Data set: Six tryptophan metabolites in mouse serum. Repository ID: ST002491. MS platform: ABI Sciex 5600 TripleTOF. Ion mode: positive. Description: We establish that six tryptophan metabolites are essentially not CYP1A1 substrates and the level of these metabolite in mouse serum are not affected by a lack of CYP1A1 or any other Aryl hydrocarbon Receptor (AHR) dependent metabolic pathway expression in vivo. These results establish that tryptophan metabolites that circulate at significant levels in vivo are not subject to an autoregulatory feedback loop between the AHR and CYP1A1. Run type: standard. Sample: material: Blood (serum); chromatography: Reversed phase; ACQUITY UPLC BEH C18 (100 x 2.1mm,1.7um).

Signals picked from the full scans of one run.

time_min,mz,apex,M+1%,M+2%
9.07,355.1092,2.5e2,-,-
9.07,293.8537,2.4e2,-,-
9.07,301.0712,2.3e2,-,-
9.07,349.1906,2.0e2,-,-
9.07,179.1064,2.0e2,-,-
9.07,256.0771,1.6e2,-,-
9.07,225.9117,1.5e2,-,-
9.07,243.8838,1.5e2,-,-
9.07,302.1662,1.4e2,-,-
9.07,193.1212,1.4e2,-,-
9.07,117.9581,1.2e2,-,-
9.07,253.1407,1.2e2,-,-
9.07,445.1176,1.1e2,-,-
9.07,396.2547,1.1e2,-,-
9.07,167.9166,1.0e2,-,-
9.07,73.9445,1.0e2,-,-
9.07,253.1796,9.6e1,-,-
9.07,230.8895,9.2e1,-,-
9.07,87.9369,8.6e1,-,-
9.07,239.1590,8.3e1,-,-
9.07,197.9130,7.5e1,-,-
9.07,288.9205,6.8e1,-,-
9.11,467.3251,4.0e2,-,-
9.11,313.9053,3.3e2,-,-
9.11,426.3078,3.1e2,-,-
9.11,417.1650,3.1e2,-,-
9.11,136.1115,2.8e2,-,-
9.11,313.1432,2.7e2,-,-
9.11,325.1612,2.6e2,-,-
9.11,305.1629,2.0e2,-,-
9.11,239.0914,2.0e2,-,-
9.11,760.5753,2.0e2,-,-
9.11,120.9689,1.4e2,-,-
9.11,201.0739,1.3e2,-,-
9.11,453.3064,1.2e2,-,-
9.11,69.0444,1.2e2,-,-
9.11,165.0888,1.1e2,-,-
9.11,352.2343,1.1e2,-,-
9.11,397.1797,1.0e2,-,-
9.11,277.1040,9.6e1,-,-
